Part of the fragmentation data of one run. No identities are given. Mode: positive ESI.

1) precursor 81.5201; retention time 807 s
• 75.0113; 45
• 79.0175; 999

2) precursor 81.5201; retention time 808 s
• 75.0107; 38
• 79.0174; 999

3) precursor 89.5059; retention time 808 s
• 77.9980; 310
• 82.9970; 47
• 86.0057; 63
• 87.0032; 999
• 88.0039; 34

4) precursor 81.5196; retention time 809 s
• 75.0082; 42
• 76.5151; 293
• 78.6778; 30
• 79.0171; 999

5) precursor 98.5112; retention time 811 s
• 77.0004; 59
• 77.9983; 481
• 82.9965; 83
• 86.0043; 74
• 87.0033; 999
• 87.1133; 36
• 88.0040; 262
• 89.0029; 55
• 90.0076; 31
• 90.9965; 43
• 93.0020; 72
• 95.0109; 31
• 96.0082; 450
• 97.0085; 125

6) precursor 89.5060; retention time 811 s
• 77.9984; 280
• 82.9961; 55
• 86.0057; 110
• 87.0031; 999

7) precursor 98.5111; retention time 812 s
• 77.9980; 659
• 82.9958; 75
• 86.0087; 39
• 87.0032; 999
• 88.0038; 177
• 90.0102; 45
• 95.0103; 78
• 96.0089; 452
• 97.0097; 80

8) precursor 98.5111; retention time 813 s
• 77.9981; 255
• 82.9950; 141
• 86.0061; 52
• 87.0036; 999
• 88.0041; 47
• 96.0075; 301
• 97.0095; 130

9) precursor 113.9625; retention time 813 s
• 87.0010; 10
• 89.9616; 8
• 90.0039; 18
• 90.9471; 206
• 91.9474; 11
• 93.9530; 10
• 99.0083; 13
• 100.9421; 86
• 103.9461; 14
• 108.9553; 29
• 113.9621; 999

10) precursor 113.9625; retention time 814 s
• 82.9805; 5
• 90.9463; 166
• 91.0075; 8
• 99.0070; 12
• 99.9576; 5
• 100.9429; 93
• 102.0089; 22
• 103.9493; 5
• 108.9562; 6
• 111.0235; 7
• 113.9627; 999

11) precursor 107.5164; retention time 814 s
• 79.0190; 333
• 84.0128; 131
• 86.0036; 690
• 87.0029; 392
• 93.0181; 250
• 97.9511; 999

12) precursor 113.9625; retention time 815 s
• 81.9965; 7
• 90.9462; 190
• 91.0063; 8
• 92.9368; 6
• 93.0203; 7
• 96.0656; 7
• 99.0050; 8
• 100.9413; 107
• 100.9621; 8
• 108.0304; 7
• 108.9551; 12
• 110.9646; 8
• 111.0176; 13
• 113.9622; 999

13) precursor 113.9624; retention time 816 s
• 89.9608; 13
• 89.9999; 16
• 90.9463; 184
• 97.9891; 6
• 100.9422; 120
• 101.9809; 6
• 102.0094; 22
• 108.0106; 15
• 113.9621; 999

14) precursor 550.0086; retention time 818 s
• 115.9571; 333
• 133.9675; 70
• 229.9242; 45
• 321.9326; 55
• 491.3714; 32
• 517.9824; 51
• 525.9953; 73
• 526.5007; 52
• 526.9927; 999
• 527.4921; 190
• 527.9928; 123
• 528.4826; 47
• 536.9955; 34
• 538.5001; 81

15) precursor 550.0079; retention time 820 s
• 113.9626; 65
• 115.9584; 369
• 133.9685; 136
• 166.9384; 71
• 238.9535; 48
• 247.9289; 57
• 525.9893; 181
• 526.4969; 59
• 526.9922; 999
• 527.4931; 352
• 527.9955; 153
• 528.4910; 47
• 537.9906; 46
• 538.9915; 48

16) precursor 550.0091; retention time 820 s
• 115.9578; 250
• 116.9631; 37
• 133.9680; 59
• 247.9322; 31
• 525.9883; 40
• 526.4949; 35
• 526.9919; 999
• 527.4961; 204
• 527.9890; 98
• 528.9907; 34
• 538.5011; 46
• 539.0051; 42

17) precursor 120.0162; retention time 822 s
• 74.9513; 185
• 88.0107; 108
• 90.9006; 120
• 97.9486; 123
• 100.9731; 81
• 107.8671; 96
• 108.0124; 999
• 109.0096; 143
• 111.9680; 509
• 112.9738; 320
• 113.9606; 259
• 114.9784; 89
• 117.0125; 127
• 118.0191; 120

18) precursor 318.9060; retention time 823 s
• 180.8829; 185
• 190.8646; 181
• 208.8820; 172
• 208.9600; 164
• 222.8935; 155
• 242.9216; 164
• 249.8872; 168
• 267.8978; 211
• 274.8557; 159
• 277.8780; 224
• 293.9336; 177
• 295.8882; 999
• 296.9009; 168
• 308.9002; 190

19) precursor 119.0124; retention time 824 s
• 76.9342; 100
• 87.0045; 182
• 87.9719; 120
• 90.9486; 116
• 99.0103; 207
• 99.0778; 124
• 104.9395; 224
• 108.0120; 999
• 108.9153; 83
• 111.9692; 79
• 112.9784; 282
• 113.9639; 199

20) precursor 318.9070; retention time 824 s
• 131.9512; 174
• 174.0079; 164
• 180.8829; 300
• 208.9598; 197
• 236.8433; 174
• 249.8824; 525
• 256.8435; 160
• 261.0954; 225
• 267.8933; 310
• 277.8842; 281
• 278.8961; 211
• 289.0957; 178
• 294.9554; 216
• 295.8934; 999

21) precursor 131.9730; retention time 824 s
• 86.0977; 380
• 89.0121; 264
• 90.0093; 322
• 90.9032; 495
• 90.9482; 719
• 111.0227; 355
• 113.9614; 999
• 115.9621; 91
• 120.9605; 91
• 121.9591; 429

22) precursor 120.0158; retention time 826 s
• 84.0291; 122
• 87.0057; 92
• 96.0050; 122
• 97.0145; 145
• 97.9514; 92
• 99.0063; 122
• 106.0358; 97
• 108.0147; 999
• 109.0164; 150
• 112.9807; 320
• 113.9626; 353
• 117.0140; 128
• 118.0115; 106
• 118.0267; 95

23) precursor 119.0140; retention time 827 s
• 76.9325; 439
• 87.0059; 573
• 87.9349; 378
• 96.9383; 329
• 99.0024; 329
• 104.9415; 305
• 107.0137; 329
• 108.0152; 999
• 111.9667; 439
• 112.1072; 292
• 112.9804; 658
• 113.9621; 451
• 115.9613; 292
• 116.0148; 341

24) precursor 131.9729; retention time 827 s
• 86.0801; 257
• 86.0943; 366
• 90.9217; 98
• 98.9708; 124
• 99.0131; 191
• 104.0063; 165
• 108.8999; 103
• 109.0004; 113
• 113.9626; 999
• 115.9654; 108
• 116.9062; 98
• 118.9089; 170
• 121.9626; 154
• 131.9730; 324

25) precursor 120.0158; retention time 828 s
• 75.9980; 62
• 78.9297; 48
• 87.9436; 97
• 90.9028; 62
• 96.0118; 156
• 99.0034; 77
• 108.0133; 999
• 109.0076; 159
• 111.9664; 224
• 112.9765; 216
• 113.9595; 258
• 114.9630; 57
• 117.0109; 176
• 118.0121; 187

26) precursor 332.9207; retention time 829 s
• 204.8876; 392
• 214.8852; 212
• 222.8991; 275
• 245.8900; 174
• 254.8840; 414
• 264.9059; 168
• 281.9067; 307
• 291.9020; 303
• 292.9021; 231
• 296.8766; 183
• 307.9084; 382
• 308.9000; 221
• 309.9064; 999
• 310.9129; 190

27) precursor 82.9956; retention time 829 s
• 77.9985; 941
• 78.4956; 234
• 78.5784; 84
• 78.9978; 150
• 79.5175; 292
• 80.5318; 146
• 82.9951; 999

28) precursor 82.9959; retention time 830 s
• 77.9967; 999
• 82.9964; 84

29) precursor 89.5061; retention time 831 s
• 77.0007; 42
• 77.9981; 334
• 82.9957; 90
• 86.0054; 65
• 87.0034; 999

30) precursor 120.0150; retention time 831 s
• 88.9499; 91
• 90.9355; 104
• 90.9470; 71
• 96.0102; 108
• 97.9514; 77
• 99.0079; 272
• 108.0147; 999
• 109.0116; 111
• 110.9703; 77
• 111.9648; 458
• 113.9612; 360
• 114.0199; 77
• 114.9657; 138
• 117.0128; 101

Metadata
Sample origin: Mus musculus
Mass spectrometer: Bruker impact HD (Q-TOF)
Study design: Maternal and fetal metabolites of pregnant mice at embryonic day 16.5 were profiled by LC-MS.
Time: embryonic day 16.5
Title: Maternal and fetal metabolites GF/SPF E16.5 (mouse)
